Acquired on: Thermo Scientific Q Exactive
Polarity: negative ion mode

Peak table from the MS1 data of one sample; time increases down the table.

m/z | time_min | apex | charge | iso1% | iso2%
748.147 | 2.55 | 8.6e4 | - | - | -
571.457 | 2.55 | 8.3e4 | - | - | -
163.061 | 2.55 | 5.9e4 | - | - | -
391.288 | 2.55 | 4.7e4 | - | - | -
743.193 | 2.55 | 4.2e4 | - | - | -
368.317 | 2.55 | 4.1e4 | - | - | -
669.174 | 2.55 | 3.9e4 | - | - | -
329.152 | 2.55 | 3.9e4 | - | - | -
253.075 | 2.55 | 3.7e4 | - | - | -
356.171 | 2.56 | 2.7e5 | 1 | 19 | -
655.551 | 2.56 | 2.5e5 | - | - | -
213.186 | 2.56 | 1.7e5 | - | - | -
221.155 | 2.56 | 1.7e5 | - | - | -
598.130 | 2.56 | 9.3e4 | 1 | 38 | -
151.040 | 2.56 | 9.3e4 | - | - | -
155.027 | 2.56 | 7.7e4 | - | - | -
220.147 | 2.56 | 7.1e4 | - | - | -
191.107 | 2.56 | 6.6e4 | - | - | -
447.081 | 2.56 | 5.9e4 | - | - | -
505.105 | 2.56 | 4.6e4 | - | - | -
167.043 | 2.56 | 4.6e4 | - | - | -
95.010 | 2.56 | 3.9e4 | - | - | -
529.853 | 2.56 | 3.9e4 | - | - | -
297.243 | 2.57 | 4.1e5 | 1 | 17 | -
445.084 | 2.57 | 2.3e5 | - | - | -
585.328 | 2.57 | 1.1e5 | 1 | 52 | -
165.107 | 2.57 | 1.1e5 | - | - | -
698.285 | 2.57 | 1.0e5 | - | - | -
822.165 | 2.57 | 7.7e4 | - | - | -
524.111 | 2.57 | 6.1e4 | - | - | -
655.421 | 2.57 | 5.6e4 | - | - | -
156.998 | 2.57 | 5.4e4 | - | - | -
824.144 | 2.57 | 4.5e4 | 1 | 65 | -
95.010 | 2.57 | 4.2e4 | - | - | -
898.162 | 2.57 | 4.0e4 | - | - | -
183.037 | 2.57 | 3.9e4 | - | - | -
748.165 | 2.57 | 3.9e4 | - | - | -
132.045 | 2.58 | 1.2e5 | - | - | -
702.560 | 2.58 | 8.0e4 | - | - | -
253.123 | 2.58 | 6.9e4 | - | - | -
749.147 | 2.58 | 4.3e4 | 1 | 76 | -
443.247 | 2.59 | 3.4e5 | 1 | 20 | 10
431.087 | 2.59 | 3.2e5 | 1 | 21 | 17
207.166 | 2.59 | 1.3e5 | - | - | -
221.082 | 2.59 | 1.0e5 | - | - | -
674.128 | 2.59 | 8.7e4 | 1 | 66 | -
623.573 | 2.59 | 5.4e4 | - | - | -
537.147 | 2.59 | 4.0e4 | - | - | -
250.145 | 2.60 | 2.9e5 | 1 | 14 | -
135.045 | 2.60 | 1.5e5 | - | - | -
595.541 | 2.60 | 1.1e5 | 1 | 38 | -
390.240 | 2.60 | 7.4e4 | - | - | -
750.126 | 2.60 | 5.9e4 | 1 | 59 | -
190.948 | 2.60 | 5.0e4 | - | - | -
601.109 | 2.60 | 4.6e4 | - | - | -
387.061 | 2.60 | 4.1e4 | - | - | -
217.012 | 2.60 | 3.8e4 | - | - | -
225.062 | 2.61 | 3.7e5 | - | - | -
357.068 | 2.61 | 1.7e5 | - | - | -
150.009 | 2.61 | 1.7e5 | - | - | -
505.175 | 2.61 | 6.5e4 | - | - | -
188.951 | 2.61 | 5.9e4 | - | - | -
120.045 | 2.61 | 5.2e4 | - | - | -
510.059 | 2.61 | 5.2e4 | - | - | -
150.013 | 2.61 | 5.1e4 | - | - | -
168.030 | 2.61 | 4.4e4 | - | - | -
76.970 | 2.62 | 3.5e5 | - | - | -
269.212 | 2.62 | 2.5e5 | 1 | 18 | -
283.080 | 2.62 | 1.8e5 | - | - | -
291.196 | 2.62 | 1.5e5 | 1 | 23 | -
676.107 | 2.62 | 6.5e4 | 1 | 50 | -
305.023 | 2.62 | 6.4e4 | - | - | -
450.060 | 2.62 | 5.4e4 | - | - | -
537.201 | 2.62 | 4.1e4 | - | - | -
242.176 | 2.63 | 1.8e5 | - | - | -
501.415 | 2.63 | 1.7e5 | - | - | -
600.109 | 2.63 | 1.1e5 | - | - | -
299.259 | 2.63 | 9.6e4 | - | - | -
74.990 | 2.64 | 3.2e5 | - | - | -
164.035 | 2.64 | 1.4e5 | - | - | -
222.922 | 2.64 | 1.1e5 | - | - | -
526.090 | 2.64 | 8.5e4 | 1 | 24 | -
194.045 | 2.64 | 6.4e4 | - | - | -
247.170 | 2.64 | 4.9e4 | - | - | -
301.119 | 2.64 | 4.6e4 | - | - | -
148.040 | 2.64 | 4.3e4 | - | - | -
185.154 | 2.65 | 2.0e5 | - | - | -
221.104 | 2.65 | 1.3e5 | - | - | -
376.074 | 2.65 | 1.1e5 | - | - | -
267.054 | 2.65 | 1.0e5 | - | - | -
436.040 | 2.65 | 9.7e4 | - | - | -
450.092 | 2.65 | 8.9e4 | - | - | -
401.088 | 2.65 | 8.2e4 | - | - | -
505.051 | 2.65 | 7.1e4 | - | - | -
266.078 | 2.65 | 6.0e4 | - | - | -
523.079 | 2.65 | 5.5e4 | - | - | -
113.024 | 2.65 | 4.8e4 | - | - | -
316.057 | 2.65 | 3.8e4 | - | - | -
367.212 | 2.66 | 3.8e5 | 1 | 28 | -
387.097 | 2.66 | 3.5e5 | 1 | 29 | 29
93.001 | 2.66 | 1.6e5 | - | - | -
151.006 | 2.66 | 1.4e5 | - | - | -
136.991 | 2.66 | 8.8e4 | - | - | -
339.326 | 2.66 | 8.8e4 | - | - | -
142.051 | 2.66 | 8.2e4 | - | - | -
349.055 | 2.66 | 7.7e4 | - | - | -
523.061 | 2.66 | 7.5e4 | - | - | -
446.083 | 2.66 | 7.2e4 | - | - | -
235.181 | 2.66 | 7.1e4 | - | - | -
487.399 | 2.66 | 5.7e4 | - | - | -
160.061 | 2.66 | 5.6e4 | - | - | -
377.039 | 2.66 | 5.4e4 | - | - | -
317.054 | 2.66 | 5.1e4 | - | - | -
145.040 | 2.66 | 5.0e4 | - | - | -
284.083 | 2.66 | 5.0e4 | - | - | -
373.276 | 2.66 | 4.8e4 | - | - | -
239.165 | 2.66 | 4.0e4 | - | - | -
213.015 | 2.66 | 3.8e4 | - | - | -
225.007 | 2.67 | 3.7e5 | - | - | -
208.934 | 2.67 | 3.7e5 | - | - | -
241.039 | 2.67 | 3.6e5 | - | - | -
473.384 | 2.67 | 3.2e5 | 1 | 28 | -
283.113 | 2.67 | 3.0e5 | 1 | 26 | -
179.035 | 2.67 | 2.8e5 | 1 | 15 | -
95.025 | 2.67 | 2.2e5 | - | - | -
92.021 | 2.67 | 2.0e5 | - | - | -
167.020 | 2.67 | 1.5e5 | - | - | -
463.095 | 2.67 | 1.5e5 | - | - | -
448.328 | 2.67 | 1.1e5 | - | - | -
137.024 | 2.67 | 1.0e5 | - | - | -
227.004 | 2.67 | 7.4e4 | - | - | -
369.051 | 2.67 | 6.9e4 | - | - | -
242.038 | 2.67 | 6.6e4 | - | - | -
362.172 | 2.67 | 6.4e4 | - | - | -
188.035 | 2.67 | 5.6e4 | - | - | -
467.243 | 2.67 | 5.3e4 | - | - | -
327.094 | 2.67 | 5.1e4 | - | - | -
372.815 | 2.67 | 5.0e4 | - | - | -
365.118 | 2.67 | 4.6e4 | - | - | -
226.061 | 2.67 | 4.5e4 | - | - | -
141.067 | 2.67 | 4.1e4 | - | - | -
281.106 | 2.68 | 3.1e5 | - | - | -
498.273 | 2.68 | 2.4e5 | - | - | -
521.082 | 2.68 | 2.0e5 | 1 | 38 | -
539.251 | 2.68 | 2.0e5 | - | - | -
357.014 | 2.68 | 1.8e5 | - | - | -
317.072 | 2.68 | 1.6e5 | - | - | -
431.032 | 2.68 | 1.5e5 | - | - | -
215.014 | 2.68 | 1.5e5 | - | - | -
210.931 | 2.68 | 1.4e5 | - | - | -
416.022 | 2.68 | 1.3e5 | - | - | -
449.043 | 2.68 | 1.1e5 | - | - | -
237.044 | 2.68 | 1.1e5 | - | - | -
493.032 | 2.68 | 1.1e5 | - | - | -
91.957 | 2.68 | 1.1e5 | - | - | -
471.254 | 2.68 | 1.0e5 | - | - | -
507.029 | 2.68 | 9.3e4 | - | - | -
224.165 | 2.68 | 9.0e4 | - | - | -
524.269 | 2.68 | 9.0e4 | - | - | -
250.981 | 2.68 | 8.9e4 | - | - | -
581.049 | 2.68 | 8.2e4 | - | - | -
420.249 | 2.68 | 7.8e4 | - | - | -
302.165 | 2.68 | 7.2e4 | - | - | -
197.093 | 2.68 | 6.3e4 | - | - | -
295.122 | 2.68 | 6.2e4 | - | - | -
360.046 | 2.69 | 3.9e5 | - | - | -
226.024 | 2.69 | 2.9e5 | - | - | -
456.169 | 2.69 | 2.2e5 | - | - | -
457.225 | 2.69 | 1.6e5 | - | - | -
135.012 | 2.69 | 1.4e5 | - | - | -
613.541 | 2.69 | 1.4e5 | - | - | -
405.312 | 2.69 | 1.2e5 | - | - | -
524.144 | 2.69 | 1.2e5 | - | - | -
436.244 | 2.69 | 1.0e5 | - | - | -
100.985 | 2.69 | 4.1e4 | - | - | -
265.075 | 2.70 | 3.8e5 | - | - | -
389.076 | 2.70 | 3.5e5 | - | - | -
300.026 | 2.70 | 3.4e5 | - | - | -
373.062 | 2.70 | 3.0e5 | - | - | -
101.061 | 2.70 | 2.8e5 | - | - | -
431.337 | 2.70 | 2.7e5 | - | - | -
400.306 | 2.70 | 2.3e5 | - | - | -
404.301 | 2.70 | 2.3e5 | - | - | -
110.958 | 2.70 | 1.7e5 | - | - | -
313.253 | 2.70 | 1.6e5 | - | - | -
85.029 | 2.70 | 1.4e5 | - | - | -
137.986 | 2.70 | 1.3e5 | - | - | -
529.446 | 2.70 | 9.3e4 | - | - | -
110.975 | 2.71 | 3.4e5 | - | - | -
372.065 | 2.71 | 3.2e5 | - | - | -
421.308 | 2.71 | 3.0e5 | 1 | 31 | 51
301.023 | 2.71 | 2.6e5 | - | - | -
412.218 | 2.71 | 1.9e5 | - | - | -
166.983 | 2.71 | 1.7e5 | - | - | -
393.526 | 2.71 | 1.4e5 | - | - | -
80.940 | 2.71 | 6.4e4 | - | - | -
243.053 | 2.72 | 3.3e5 | - | - | -
521.170 | 2.72 | 3.0e5 | - | - | -
115.040 | 2.72 | 2.7e5 | - | - | -
211.134 | 2.72 | 2.3e5 | - | - | -
